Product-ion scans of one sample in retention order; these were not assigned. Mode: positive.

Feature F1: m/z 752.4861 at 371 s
m/z: 133.086 | y: 2; m/z: 227.199 | y: 2; m/z: 228.205 | y: 2; m/z: 551.304 | y: 3; m/z: 749.451 | y: 2; m/z: 752.487 | y: 100

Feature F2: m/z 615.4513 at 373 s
m/z: 89.060 | y: 4; m/z: 133.085 | y: 5; m/z: 227.200 | y: 100; m/z: 228.204 | y: 17; m/z: 597.421 | y: 13; m/z: 598.423 | y: 4
m/z: 615.451 | y: 15

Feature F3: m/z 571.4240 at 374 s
m/z: 133.085 | y: 5; m/z: 227.200 | y: 100; m/z: 228.204 | y: 15; m/z: 553.395 | y: 20; m/z: 554.398 | y: 7; m/z: 571.425 | y: 13

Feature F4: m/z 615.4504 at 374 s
m/z: 89.060 | y: 5; m/z: 133.085 | y: 5; m/z: 227.200 | y: 100; m/z: 228.203 | y: 16; m/z: 597.421 | y: 11; m/z: 598.425 | y: 4
m/z: 615.450 | y: 12

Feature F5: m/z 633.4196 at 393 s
m/z: 87.045 | y: 2; m/z: 177.115 | y: 3; m/z: 257.229 | y: 3; m/z: 457.288 | y: 4; m/z: 499.150 | y: 2; m/z: 556.361 | y: 2
m/z: 557.326 | y: 2; m/z: 577.339 | y: 5; m/z: 630.172 | y: 3; m/z: 630.418 | y: 10; m/z: 631.393 | y: 11; m/z: 631.441 | y: 20
m/z: 631.893 | y: 4; m/z: 633.416 | y: 100

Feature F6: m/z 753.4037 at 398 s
m/z: 89.060 | y: 10; m/z: 133.085 | y: 9; m/z: 307.260 | y: 29; m/z: 325.273 | y: 32; m/z: 453.293 | y: 7; m/z: 513.320 | y: 8
m/z: 573.336 | y: 10; m/z: 633.357 | y: 11; m/z: 693.386 | y: 19; m/z: 749.464 | y: 51; m/z: 750.465 | y: 41; m/z: 751.426 | y: 34
m/z: 751.475 | y: 22; m/z: 753.406 | y: 100

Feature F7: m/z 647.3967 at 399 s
m/z: 89.062 | y: 3; m/z: 133.084 | y: 2; m/z: 215.180 | y: 2; m/z: 227.201 | y: 4; m/z: 285.258 | y: 2; m/z: 307.264 | y: 3
m/z: 325.273 | y: 7; m/z: 345.284 | y: 3; m/z: 447.226 | y: 2; m/z: 585.363 | y: 3; m/z: 643.897 | y: 3; m/z: 644.402 | y: 7
m/z: 645.412 | y: 12; m/z: 647.399 | y: 100

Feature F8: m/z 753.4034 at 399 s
m/z: 133.084 | y: 7; m/z: 307.265 | y: 15; m/z: 325.273 | y: 20; m/z: 513.325 | y: 8; m/z: 573.333 | y: 10; m/z: 633.363 | y: 15
m/z: 691.408 | y: 8; m/z: 693.376 | y: 21; m/z: 694.384 | y: 11; m/z: 749.467 | y: 83; m/z: 750.468 | y: 63; m/z: 751.424 | y: 32
m/z: 751.475 | y: 25; m/z: 753.403 | y: 100

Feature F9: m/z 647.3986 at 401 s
m/z: 89.061 | y: 5; m/z: 221.138 | y: 4; m/z: 227.200 | y: 4; m/z: 255.231 | y: 4; m/z: 285.255 | y: 7; m/z: 307.269 | y: 6
m/z: 325.275 | y: 14; m/z: 405.297 | y: 4; m/z: 465.325 | y: 5; m/z: 585.357 | y: 6; m/z: 644.401 | y: 9; m/z: 645.395 | y: 8
m/z: 645.428 | y: 10; m/z: 647.398 | y: 100

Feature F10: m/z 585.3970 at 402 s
m/z: 165.090 | y: 2; m/z: 166.090 | y: 2; m/z: 227.197 | y: 6; m/z: 228.199 | y: 2; m/z: 255.231 | y: 6; m/z: 285.256 | y: 2
m/z: 462.297 | y: 2; m/z: 522.309 | y: 4; m/z: 523.314 | y: 3; m/z: 582.336 | y: 19; m/z: 582.852 | y: 3; m/z: 583.331 | y: 5
m/z: 583.385 | y: 3; m/z: 585.396 | y: 100

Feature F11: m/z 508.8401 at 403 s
m/z: 89.060 | y: 14; m/z: 133.084 | y: 8; m/z: 177.113 | y: 7; m/z: 227.199 | y: 20; m/z: 255.231 | y: 100; m/z: 256.235 | y: 16
m/z: 500.329 | y: 4; m/z: 507.290 | y: 6; m/z: 508.838 | y: 5

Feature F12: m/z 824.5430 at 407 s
m/z: 255.231 | y: 3; m/z: 256.235 | y: 3; m/z: 595.331 | y: 2; m/z: 820.590 | y: 2; m/z: 824.544 | y: 100

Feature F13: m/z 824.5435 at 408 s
m/z: 255.231 | y: 3; m/z: 256.233 | y: 3; m/z: 595.330 | y: 2; m/z: 820.591 | y: 2; m/z: 824.544 | y: 100

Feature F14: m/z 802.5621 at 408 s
m/z: 89.059 | y: 7; m/z: 133.085 | y: 9; m/z: 177.112 | y: 5; m/z: 255.231 | y: 100; m/z: 256.235 | y: 17; m/z: 802.561 | y: 7

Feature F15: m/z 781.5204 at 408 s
m/z: 779.513 | y: 100; m/z: 781.520 | y: 11

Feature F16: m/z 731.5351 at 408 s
m/z: 89.059 | y: 5; m/z: 133.085 | y: 6; m/z: 255.231 | y: 100; m/z: 256.235 | y: 19; m/z: 713.506 | y: 11; m/z: 714.509 | y: 5
m/z: 731.536 | y: 34

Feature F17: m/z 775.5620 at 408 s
m/z: 89.060 | y: 6; m/z: 133.085 | y: 8; m/z: 255.231 | y: 100; m/z: 256.235 | y: 18; m/z: 757.532 | y: 7; m/z: 775.562 | y: 23

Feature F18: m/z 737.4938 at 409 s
m/z: 735.488 | y: 100; m/z: 737.494 | y: 11

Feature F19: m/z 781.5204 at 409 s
m/z: 779.514 | y: 100; m/z: 781.522 | y: 11

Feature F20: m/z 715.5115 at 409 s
m/z: 89.059 | y: 5; m/z: 133.085 | y: 8; m/z: 255.231 | y: 100; m/z: 256.235 | y: 19; m/z: 713.506 | y: 14

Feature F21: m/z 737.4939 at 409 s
m/z: 735.488 | y: 100; m/z: 737.494 | y: 10

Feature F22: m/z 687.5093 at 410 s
m/z: 89.060 | y: 4; m/z: 133.085 | y: 5; m/z: 255.231 | y: 100; m/z: 256.235 | y: 17; m/z: 669.479 | y: 14; m/z: 670.483 | y: 5
m/z: 687.509 | y: 30

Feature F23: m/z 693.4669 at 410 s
m/z: 691.462 | y: 100; m/z: 693.467 | y: 11

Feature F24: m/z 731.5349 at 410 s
m/z: 89.060 | y: 6; m/z: 133.085 | y: 6; m/z: 255.231 | y: 100; m/z: 256.235 | y: 18; m/z: 713.507 | y: 6; m/z: 731.533 | y: 22

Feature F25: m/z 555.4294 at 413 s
m/z: 255.231 | y: 100; m/z: 256.234 | y: 18; m/z: 537.400 | y: 16; m/z: 538.404 | y: 5; m/z: 555.429 | y: 7

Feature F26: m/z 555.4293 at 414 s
m/z: 255.231 | y: 100; m/z: 256.234 | y: 17; m/z: 537.400 | y: 23; m/z: 538.403 | y: 7; m/z: 555.429 | y: 10

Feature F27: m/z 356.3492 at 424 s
m/z: 82.077 | y: 5; m/z: 83.084 | y: 7; m/z: 97.097 | y: 9; m/z: 101.084 | y: 6; m/z: 127.149 | y: 5; m/z: 133.105 | y: 5
m/z: 156.174 | y: 5; m/z: 184.175 | y: 5; m/z: 197.195 | y: 5; m/z: 303.309 | y: 5; m/z: 321.315 | y: 7; m/z: 338.340 | y: 100
m/z: 339.343 | y: 16; m/z: 354.318 | y: 7

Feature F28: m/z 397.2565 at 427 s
m/z: 86.071 | y: 6; m/z: 87.099 | y: 6; m/z: 95.089 | y: 7; m/z: 123.114 | y: 6; m/z: 130.048 | y: 6; m/z: 139.085 | y: 6
m/z: 147.053 | y: 7; m/z: 235.241 | y: 7; m/z: 241.125 | y: 6; m/z: 308.725 | y: 8; m/z: 340.228 | y: 7; m/z: 395.327 | y: 12
m/z: 395.363 | y: 13; m/z: 397.257 | y: 100

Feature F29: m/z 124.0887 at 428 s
m/z: 123.102 | y: 4; m/z: 124.039 | y: 27; m/z: 124.086 | y: 100

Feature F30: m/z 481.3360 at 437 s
m/z: 89.060 | y: 18; m/z: 133.085 | y: 19; m/z: 177.112 | y: 16; m/z: 283.263 | y: 100; m/z: 284.267 | y: 19; m/z: 479.332 | y: 24

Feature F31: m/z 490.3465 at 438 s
m/z: 89.060 | y: 12; m/z: 133.085 | y: 8; m/z: 177.113 | y: 5; m/z: 188.103 | y: 5; m/z: 239.234 | y: 5; m/z: 283.262 | y: 100
m/z: 284.265 | y: 20; m/z: 488.297 | y: 8; m/z: 488.801 | y: 4

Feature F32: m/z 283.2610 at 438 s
m/z: 83.086 | y: 7; m/z: 95.089 | y: 13; m/z: 97.066 | y: 5; m/z: 111.121 | y: 5; m/z: 112.084 | y: 4; m/z: 123.115 | y: 7
m/z: 135.115 | y: 11; m/z: 225.179 | y: 5; m/z: 246.213 | y: 4; m/z: 248.253 | y: 5; m/z: 253.067 | y: 8; m/z: 263.239 | y: 7
m/z: 265.254 | y: 5; m/z: 283.264 | y: 100

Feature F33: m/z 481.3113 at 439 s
m/z: 89.060 | y: 19; m/z: 133.085 | y: 19; m/z: 177.112 | y: 11; m/z: 283.263 | y: 100; m/z: 284.265 | y: 18; m/z: 481.308 | y: 79

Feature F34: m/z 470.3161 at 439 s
m/z: 144.079 | y: 4; m/z: 283.262 | y: 100; m/z: 284.266 | y: 19; m/z: 285.267 | y: 5; m/z: 470.317 | y: 20

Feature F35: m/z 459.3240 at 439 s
m/z: 81.069 | y: 5; m/z: 89.059 | y: 18; m/z: 133.085 | y: 22; m/z: 177.114 | y: 12; m/z: 239.237 | y: 4; m/z: 283.263 | y: 100
m/z: 284.266 | y: 20

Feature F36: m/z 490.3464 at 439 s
m/z: 89.059 | y: 14; m/z: 133.087 | y: 6; m/z: 283.262 | y: 100; m/z: 284.266 | y: 21; m/z: 488.299 | y: 6; m/z: 488.797 | y: 5

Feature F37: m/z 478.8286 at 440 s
m/z: 89.060 | y: 24; m/z: 133.085 | y: 15; m/z: 177.113 | y: 7; m/z: 239.235 | y: 4; m/z: 283.263 | y: 100; m/z: 284.267 | y: 13

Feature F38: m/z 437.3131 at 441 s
m/z: 87.041 | y: 4; m/z: 89.059 | y: 36; m/z: 131.068 | y: 4; m/z: 133.085 | y: 45; m/z: 134.090 | y: 5; m/z: 177.110 | y: 17
m/z: 239.238 | y: 5; m/z: 283.263 | y: 100; m/z: 284.266 | y: 28

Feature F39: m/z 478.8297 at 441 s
m/z: 95.085 | y: 5; m/z: 111.072 | y: 4; m/z: 133.088 | y: 8; m/z: 177.115 | y: 7; m/z: 221.143 | y: 5; m/z: 255.228 | y: 15
m/z: 283.262 | y: 100; m/z: 284.268 | y: 8

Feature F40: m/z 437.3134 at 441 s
m/z: 89.059 | y: 33; m/z: 95.084 | y: 5; m/z: 98.985 | y: 4; m/z: 124.081 | y: 5; m/z: 133.085 | y: 36; m/z: 177.110 | y: 18
m/z: 239.238 | y: 9; m/z: 265.164 | y: 4; m/z: 283.263 | y: 100; m/z: 284.265 | y: 21

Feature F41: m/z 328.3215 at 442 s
m/z: 83.087 | y: 10; m/z: 95.083 | y: 15; m/z: 111.112 | y: 10; m/z: 121.100 | y: 7; m/z: 153.126 | y: 8; m/z: 177.110 | y: 9
m/z: 185.131 | y: 9; m/z: 209.182 | y: 9; m/z: 215.181 | y: 7; m/z: 227.182 | y: 9; m/z: 311.293 | y: 7; m/z: 312.301 | y: 8
m/z: 326.380 | y: 15; m/z: 328.325 | y: 100

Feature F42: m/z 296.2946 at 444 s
m/z: 83.085 | y: 6; m/z: 85.101 | y: 8; m/z: 99.116 | y: 6; m/z: 114.090 | y: 17; m/z: 223.164 | y: 6; m/z: 235.244 | y: 16
m/z: 240.233 | y: 6; m/z: 265.253 | y: 15; m/z: 296.297 | y: 100

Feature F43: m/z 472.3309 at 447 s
m/z: 89.062 | y: 11; m/z: 133.087 | y: 7; m/z: 177.110 | y: 10; m/z: 283.256 | y: 10; m/z: 307.102 | y: 4; m/z: 309.215 | y: 4
m/z: 309.279 | y: 35; m/z: 469.249 | y: 5; m/z: 469.312 | y: 100; m/z: 470.316 | y: 45

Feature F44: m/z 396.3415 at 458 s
m/z: 86.096 | y: 42; m/z: 121.098 | y: 10; m/z: 132.100 | y: 100; m/z: 183.213 | y: 4; m/z: 195.122 | y: 4; m/z: 247.246 | y: 4
m/z: 265.257 | y: 5; m/z: 287.237 | y: 6; m/z: 350.340 | y: 18; m/z: 351.787 | y: 4; m/z: 376.301 | y: 5; m/z: 378.317 | y: 5
m/z: 394.203 | y: 4; m/z: 396.346 | y: 28

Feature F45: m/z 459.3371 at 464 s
m/z: 149.095 | y: 9; m/z: 165.090 | y: 100; m/z: 166.093 | y: 6; m/z: 189.088 | y: 8; m/z: 205.120 | y: 18; m/z: 219.142 | y: 5
m/z: 297.276 | y: 13; m/z: 309.279 | y: 38; m/z: 310.279 | y: 7; m/z: 413.340 | y: 40; m/z: 414.349 | y: 13; m/z: 441.337 | y: 26
m/z: 442.337 | y: 12; m/z: 456.343 | y: 5

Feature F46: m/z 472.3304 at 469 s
m/z: 97.104 | y: 10; m/z: 127.113 | y: 7; m/z: 133.083 | y: 13; m/z: 137.128 | y: 6; m/z: 171.137 | y: 99; m/z: 177.118 | y: 7
m/z: 187.156 | y: 8; m/z: 199.168 | y: 46; m/z: 227.200 | y: 100; m/z: 228.200 | y: 7; m/z: 289.295 | y: 7; m/z: 469.348 | y: 21
m/z: 470.359 | y: 9; m/z: 472.327 | y: 8

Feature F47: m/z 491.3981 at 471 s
m/z: 83.086 | y: 5; m/z: 89.060 | y: 16; m/z: 109.102 | y: 5; m/z: 133.088 | y: 25; m/z: 177.114 | y: 9; m/z: 297.279 | y: 27
m/z: 298.283 | y: 6; m/z: 311.243 | y: 4; m/z: 311.295 | y: 100; m/z: 312.299 | y: 10

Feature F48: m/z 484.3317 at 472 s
m/z: 89.058 | y: 7; m/z: 166.088 | y: 4; m/z: 188.101 | y: 5; m/z: 267.271 | y: 6; m/z: 311.293 | y: 100; m/z: 312.299 | y: 24

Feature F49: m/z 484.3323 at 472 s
m/z: 89.059 | y: 7; m/z: 133.085 | y: 7; m/z: 144.076 | y: 4; m/z: 267.266 | y: 6; m/z: 311.294 | y: 100; m/z: 312.297 | y: 19

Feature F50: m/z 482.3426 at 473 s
m/z: 89.060 | y: 5; m/z: 133.087 | y: 6; m/z: 144.078 | y: 7; m/z: 267.265 | y: 9; m/z: 311.294 | y: 100; m/z: 312.297 | y: 16

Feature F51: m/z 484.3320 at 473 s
m/z: 89.059 | y: 8; m/z: 95.084 | y: 6; m/z: 133.084 | y: 7; m/z: 166.088 | y: 4; m/z: 188.102 | y: 5; m/z: 267.270 | y: 6
m/z: 311.294 | y: 100; m/z: 312.297 | y: 23

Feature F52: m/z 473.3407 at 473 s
m/z: 87.044 | y: 4; m/z: 89.060 | y: 25; m/z: 133.085 | y: 29; m/z: 177.111 | y: 15; m/z: 221.138 | y: 6; m/z: 311.293 | y: 100
m/z: 312.298 | y: 29

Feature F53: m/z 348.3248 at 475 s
m/z: 81.036 | y: 4; m/z: 81.071 | y: 4; m/z: 95.086 | y: 4; m/z: 97.106 | y: 5; m/z: 109.099 | y: 4; m/z: 154.124 | y: 5
m/z: 168.138 | y: 5; m/z: 208.170 | y: 4; m/z: 226.095 | y: 4; m/z: 261.217 | y: 4; m/z: 266.249 | y: 4; m/z: 329.253 | y: 5
m/z: 346.302 | y: 5; m/z: 348.325 | y: 100

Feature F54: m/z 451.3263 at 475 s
m/z: 89.060 | y: 19; m/z: 133.085 | y: 34; m/z: 177.118 | y: 4; m/z: 221.146 | y: 9; m/z: 267.271 | y: 5; m/z: 311.296 | y: 100
m/z: 312.298 | y: 21

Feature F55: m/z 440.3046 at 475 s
m/z: 109.098 | y: 23; m/z: 110.107 | y: 11; m/z: 123.115 | y: 17; m/z: 131.071 | y: 8; m/z: 133.099 | y: 8; m/z: 144.077 | y: 9
m/z: 268.267 | y: 13; m/z: 311.292 | y: 100; m/z: 312.289 | y: 10; m/z: 319.260 | y: 12; m/z: 383.315 | y: 13; m/z: 423.415 | y: 9
m/z: 437.220 | y: 8; m/z: 438.503 | y: 30

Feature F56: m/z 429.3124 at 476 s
m/z: 87.045 | y: 6; m/z: 89.060 | y: 29; m/z: 95.086 | y: 9; m/z: 97.103 | y: 4; m/z: 109.105 | y: 5; m/z: 133.085 | y: 24
m/z: 165.087 | y: 6; m/z: 177.111 | y: 27; m/z: 221.138 | y: 6; m/z: 227.196 | y: 5; m/z: 311.293 | y: 100; m/z: 312.300 | y: 22
m/z: 313.313 | y: 5; m/z: 426.786 | y: 5

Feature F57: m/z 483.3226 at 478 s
m/z: 85.100 | y: 4; m/z: 107.050 | y: 5; m/z: 155.033 | y: 6; m/z: 155.995 | y: 7; m/z: 177.086 | y: 6; m/z: 202.081 | y: 5
m/z: 217.119 | y: 4; m/z: 228.160 | y: 5; m/z: 311.297 | y: 4; m/z: 313.278 | y: 7; m/z: 330.184 | y: 6; m/z: 367.285 | y: 7
m/z: 480.554 | y: 11; m/z: 483.326 | y: 100

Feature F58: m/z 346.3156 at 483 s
m/z: 81.034 | y: 100; m/z: 178.125 | y: 70; m/z: 192.144 | y: 70; m/z: 204.007 | y: 76; m/z: 228.198 | y: 94; m/z: 312.303 | y: 76
m/z: 329.020 | y: 64; m/z: 339.110 | y: 64

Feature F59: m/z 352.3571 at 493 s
m/z: 77.006 | y: 4; m/z: 86.059 | y: 4; m/z: 88.113 | y: 7; m/z: 99.079 | y: 5; m/z: 113.077 | y: 4; m/z: 121.049 | y: 5
m/z: 147.082 | y: 6; m/z: 196.172 | y: 5; m/z: 221.230 | y: 5; m/z: 296.283 | y: 4; m/z: 322.302 | y: 4; m/z: 331.301 | y: 11
m/z: 350.326 | y: 5; m/z: 352.355 | y: 100

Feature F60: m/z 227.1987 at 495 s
m/z: 95.087 | y: 100; m/z: 204.948 | y: 74

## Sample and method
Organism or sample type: Homo sapiens
MS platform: maXis
Preparation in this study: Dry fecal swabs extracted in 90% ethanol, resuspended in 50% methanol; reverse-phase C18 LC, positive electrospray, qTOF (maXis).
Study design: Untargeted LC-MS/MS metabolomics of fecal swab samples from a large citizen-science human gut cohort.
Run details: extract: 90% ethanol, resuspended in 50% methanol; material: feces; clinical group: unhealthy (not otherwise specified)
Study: AmericanGut3K dataset
